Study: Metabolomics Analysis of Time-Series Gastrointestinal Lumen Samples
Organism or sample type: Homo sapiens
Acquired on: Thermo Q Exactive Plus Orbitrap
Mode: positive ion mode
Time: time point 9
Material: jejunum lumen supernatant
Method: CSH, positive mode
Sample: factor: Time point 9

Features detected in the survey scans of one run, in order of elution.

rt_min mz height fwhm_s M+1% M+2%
6.40 681.4879 3.4e5 5 57 -
6.40 438.3502 2.9e5 24 - -
6.40 833.5121 1.3e5 5 - -
6.40 566.5532 1.2e5 4 - -
6.41 575.5058 1.4e5 7 - -
6.41 694.6368 1.1e5 3 - -
6.41 196.2216 1.0e5 16 - -
6.42 135.1021 6.9e5 30 - -
6.42 199.1814 1.0e5 7 - -
6.43 142.0044 4.0e5 34 - -
6.43 588.5351 1.8e5 5 - -
6.43 214.1484 6.8e5 12 - -
6.43 214.9580 1.5e5 5 - -
6.43 1006.7826 1.0e5 3 - -
6.44 198.1967 1.4e5 7 - -
6.45 611.4461 1.1e5 2 - -
6.46 631.4727 5.1e5 7 39 9
6.46 660.5952 1.9e5 5 41 -
6.46 674.6107 1.7e5 3 19 -
6.46 598.8504 1.3e5 7 - -
6.46 534.8748 1.2e5 8 - -
6.46 414.8698 1.2e5 5 - -
6.46 618.5488 6.2e5 6 51 13
6.46 214.0374 3.0e5 4 - -
6.48 196.1622 1.4e5 7 - -
6.49 1005.7777 1.5e5 5 - -
6.49 804.5498 1.4e5 7 - -
6.49 252.0468 1.3e5 2 - -
6.50 430.2454 1.7e5 7 - -
6.50 466.8873 1.5e5 8 - -
6.50 196.2196 1.1e5 8 - -
6.50 602.8625 1.0e5 5 - -
6.53 450.3598 1.4e5 11 - -
6.53 210.0593 1.3e5 9 - -
6.54 692.6218 3.4e5 4 - -
6.54 659.4916 2.9e5 6 - -
6.54 160.3755 1.8e5 5 - -
6.54 1032.7967 1.7e5 6 - -
6.54 422.3280 1.5e5 3 - -
6.54 397.3803 1.1e5 4 - -
6.54 663.5700 4.7e5 5 - -
6.54 619.5309 4.2e5 4 40 -
6.54 214.0713 3.3e5 5 - -
6.54 337.2749 2.4e5 5 19 -
6.54 699.4731 1.6e5 5 - -
6.54 159.1368 1.6e5 4 - -
6.54 160.3796 1.3e5 5 - -
6.55 1260.0389 5.4e5 4 85 39
6.55 709.5011 5.0e5 4 44 -
6.55 777.4898 1.6e5 3 - -
6.55 196.1192 1.3e5 12 - -
6.56 339.2906 3.0e5 5 20 -
6.56 693.6252 2.4e5 5 - -
6.56 650.5749 1.5e5 4 - -
6.56 845.4780 1.5e5 4 - -
6.56 678.6060 1.1e5 3 - -
6.57 214.1458 6.2e5 2 - -
6.58 1031.7939 2.2e5 6 - -
6.58 383.3648 1.5e5 3 - -
6.58 281.2683 1.1e5 3 - -
6.58 416.3754 1.1e5 5 - -
6.58 660.4931 1.0e5 4 - -
6.59 214.0645 1.7e5 5 - -
6.60 130.1617 1.2e5 3 - -
6.60 144.1389 1.1e5 5 - -
6.60 808.6315 1.2e5 4 - -
6.60 178.1234 1.1e5 7 - -
6.61 214.0348 6.5e5 4 - -
6.61 239.2256 2.0e5 17 - -
6.61 237.0774 1.3e5 12 - -
6.62 866.6732 1.8e5 3 29 -
6.62 196.1622 1.4e5 6 - -
6.63 243.9427 1.1e5 2 - -
6.63 414.8700 1.0e5 8 - -
6.63 840.6580 2.9e5 5 56 -
6.63 196.2207 1.1e5 11 - -
6.64 818.6754 1.5e5 4 56 -
6.66 587.5513 5.0e5 4 44 -
6.66 652.6747 4.8e5 4 41 8
6.66 610.6276 4.0e5 4 42 -
6.66 214.0714 2.8e5 6 - -
6.66 804.5500 2.2e5 15 - -
6.66 302.1418 1.0e5 4 - -
6.67 320.2574 4.3e5 18 19 -
6.67 666.6902 4.1e5 4 42 -
6.67 318.2418 2.4e5 28 - -
6.67 553.4617 1.6e5 2 - -
6.67 211.1944 1.5e5 16 - -
6.67 569.4354 1.2e5 3 - -
6.67 548.5062 1.2e5 4 - -
6.67 576.5379 1.1e5 3 - -
6.68 534.8747 1.6e5 9 - -
6.68 180.1027 1.5e5 5 - -
6.68 214.9532 1.1e5 2 - -
6.69 214.0644 1.6e5 5 - -
6.69 198.1964 1.2e5 10 - -
6.70 424.8984 1.9e5 30 - -
6.70 342.8701 1.0e5 4 - -
6.71 667.5303 4.3e5 4 62 -
6.71 180.1602 1.5e5 17 - -
6.71 346.8823 1.2e5 10 - -
6.72 803.5468 3.3e5 16 - -
6.72 662.5744 1.6e5 5 54 -
6.72 196.1804 1.6e5 8 - -
6.72 214.0334 6.7e5 13 - -
6.72 158.9647 3.2e5 40 - -
6.72 217.1057 2.2e5 15 - -
6.72 336.2521 1.9e5 18 - -
6.72 683.5033 1.4e5 4 30 -
6.72 676.8667 1.1e5 3 - -
6.73 158.0198 1.3e5 15 - -
6.74 354.8960 1.2e5 3 - -
6.74 524.8454 1.1e5 9 - -
6.75 624.5591 2.2e5 5 59 -
6.75 196.1599 1.6e5 7 - -
6.75 142.0043 3.6e5 6 - -
6.75 214.0299 3.5e5 5 - -
6.76 294.9401 2.7e5 31 - -
6.76 645.4882 2.4e5 4 - -
6.76 679.4336 1.8e5 3 57 -
6.76 724.4912 1.5e5 4 32 -
6.76 140.0688 1.1e5 6 - -
6.76 717.3895 1.1e5 3 43 -
6.77 214.1518 2.5e5 6 - -
6.78 278.8945 1.5e5 20 - -
6.78 196.1622 1.4e5 7 - -
6.78 216.9236 5.2e5 39 - -
6.78 410.8577 1.2e5 7 - -
6.79 214.9575 1.6e5 8 - -
6.80 420.8867 3.8e5 28 - -
6.80 315.2114 1.6e5 11 - -
6.80 213.2288 1.6e5 6 - -
6.80 183.1945 1.2e5 2 - -
6.81 430.2452 2.3e5 16 - -
6.82 362.9277 6.5e5 38 - -
6.82 288.9232 5.5e5 40 - -
6.82 214.1129 2.1e5 6 - -
6.82 142.1596 1.4e5 3 - -
6.82 195.1866 1.1e5 7 - -
6.82 805.5926 3.4e5 4 54 -
6.82 598.8504 1.9e5 9 - -
6.82 173.0792 1.7e5 13 - -
6.82 252.0468 1.6e5 12 - -
6.82 422.8836 1.5e5 10 - -
6.82 749.6253 1.5e5 4 - -
6.82 530.8627 1.4e5 4 - -
6.82 556.8626 1.4e5 5 - -
6.82 334.2366 1.3e5 8 - -
6.82 812.6954 1.2e5 2 39 -
6.83 784.6631 1.0e5 4 - -
6.84 258.1508 1.7e5 14 - -
6.84 140.9979 1.2e5 10 - -
6.85 430.9154 6.4e5 38 - -
6.85 787.6721 1.3e5 4 - -
6.85 692.8376 1.1e5 7 - -
6.85 472.9039 3.5e5 30 - -
6.85 608.8791 2.9e5 29 - -
6.85 383.3649 1.2e5 4 - -
6.86 214.1173 1.6e5 10 - -
6.87 848.6616 1.1e5 5 - -
6.88 196.1810 1.9e5 10 - -
6.88 198.1969 1.6e5 16 - -
6.89 142.0043 3.9e5 9 - -
6.89 214.1096 3.6e5 22 - -
6.89 352.8990 3.5e5 29 - -
6.89 562.5217 3.5e5 5 37 -
6.89 214.0630 1.5e5 9 - -
6.89 172.1339 1.3e5 5 - -
6.89 217.0987 1.0e5 6 - -
6.89 575.5170 5.6e5 5 - -
6.89 137.1238 5.5e5 4 - -
6.89 823.6504 3.8e5 5 37 -
6.89 137.1272 3.7e5 4 - -
6.89 589.5325 2.5e5 3 - -
6.89 137.3747 2.1e5 4 - -
6.89 163.1126 2.1e5 4 - -
6.89 398.8991 1.7e5 10 - -
6.89 548.7394 1.6e5 3 - -
6.89 137.3779 1.6e5 4 - -
6.89 478.8452 1.5e5 2 - -
6.89 205.1232 1.4e5 2 - -
6.89 498.9029 1.4e5 27 - -
6.89 219.1763 1.3e5 3 - -
6.90 800.6650 4.7e5 4 48 -
6.90 149.0603 2.9e5 5 - -
6.90 590.5539 2.3e5 3 46 -
6.90 218.9207 2.3e5 28 - -
6.90 492.4416 1.8e5 3 - -
6.90 782.6539 1.4e5 4 - -
6.90 366.3744 1.3e5 4 - -
6.91 1083.9348 2.1e5 5 78 -
6.91 144.1317 1.5e5 4 - -
6.91 284.9114 1.4e5 4 - -
6.92 220.9352 2.4e5 41 - -
6.92 125.9867 1.0e5 4 - -
6.92 822.6462 6.6e5 6 - -
6.92 214.1062 4.8e5 35 - -
6.92 943.7409 3.7e5 7 54 -
6.93 214.0714 3.3e5 26 - -
6.93 540.8916 3.2e5 38 - -
